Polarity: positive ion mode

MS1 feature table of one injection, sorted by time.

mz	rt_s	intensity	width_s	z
411.202	440	7.9e3	3	1
366.268	440	7.2e3	3	2
576.907	440	6.5e3	3	1
360.221	440	5.3e3	3	-
551.395	440	5.1e3	2	2
539.160	440	5.0e3	3	1
523.187	440	4.9e3	4	-
245.227	440	5.1e4	3	1
393.228	440	9.6e3	3	1
507.218	440	5.8e3	3	-
548.402	440	5.3e3	4	2
427.291	441	5.5e3	2	-
340.393	441	8.4e3	3	-
225.911	443	5.1e3	13	-
665.469	443	5.2e3	3	-
217.107	443	5.5e3	3	-
361.233	444	1.1e4	18	-
184.986	444	8.3e3	19	1
143.959	444	6.0e3	20	-
118.122	444	1.1e4	2	-
125.085	444	5.6e3	36	-
110.009	444	4.7e3	16	-
735.415	444	1.1e4	3	1
496.340	444	7.5e3	3	1
428.335	444	4.7e3	13	1
743.552	445	4.4e4	3	1
514.326	446	2.5e4	4	1
538.386	446	1.0e4	3	1
369.186	446	7.2e3	2	1
308.189	446	6.2e3	3	1
769.568	447	8.2e4	3	1
373.210	448	7.2e4	3	1
435.180	448	9.3e3	3	1
385.167	448	6.4e4	3	1
311.236	448	3.6e4	3	1
351.217	448	2.0e4	3	1
768.575	448	1.2e4	7	-
293.224	448	7.8e3	3	1
717.411	448	5.1e3	3	1
518.361	448	1.0e4	3	1
798.537	449	7.1e3	8	-
480.344	449	1.7e4	4	1
305.246	449	1.1e4	3	1
396.457	450	5.2e3	3	1
217.107	450	5.0e3	6	-
332.335	450	1.0e4	2	-
338.344	450	6.7e3	4	-
280.099	450	6.0e3	5	-
256.263	451	1.8e4	4	1
343.286	451	1.1e4	17	-
867.541	451	7.8e3	9	1
583.324	452	6.8e3	14	-
623.315	452	9.0e3	13	1
354.334	452	5.9e3	1	-
311.150	452	1.7e4	2	1
334.203	452	7.9e3	3	1
237.222	453	3.8e4	3	1
352.177	453	1.8e4	3	1
219.210	453	1.2e4	3	1
318.227	453	5.7e3	3	1
293.178	453	4.7e3	3	-
238.222	453	6.4e3	3	-
735.671	453	1.6e4	2	-
796.545	453	1.2e4	2	1
742.776	453	6.7e3	1	-
378.184	453	5.5e3	3	2
703.448	453	5.3e3	3	-
719.910	454	8.5e4	3	1
719.804	454	7.4e4	2	-
720.042	454	5.1e4	3	1
714.737	454	2.7e4	2	-
455.181	454	2.2e4	2	1
368.199	454	2.1e4	3	2
721.185	454	1.7e4	2	-
159.076	454	1.2e4	3	-
473.415	454	1.2e4	2	-
377.185	454	1.2e4	3	2
753.358	454	8.6e3	2	1
804.398	454	6.8e3	3	1
325.138	454	6.5e3	3	1
529.256	454	5.9e3	3	1
360.210	454	5.0e3	3	2
741.404	455	3.8e4	3	-
307.254	455	1.6e4	3	1
118.064	455	1.4e4	16	-
269.227	455	4.5e4	3	-
305.562	455	3.1e4	2	-
221.154	455	2.4e4	3	-
327.215	455	2.1e4	3	1
733.380	455	1.8e4	2	1
850.552	455	1.8e4	3	1
782.851	455	1.5e4	2	-
407.256	455	1.5e4	11	1
669.414	455	1.5e4	4	1
235.169	455	1.4e4	3	-
447.248	455	1.2e4	13	1
259.170	455	1.1e4	3	1
207.136	455	6.9e3	3	-
354.335	455	6.3e3	4	1
365.161	455	5.2e3	3	-
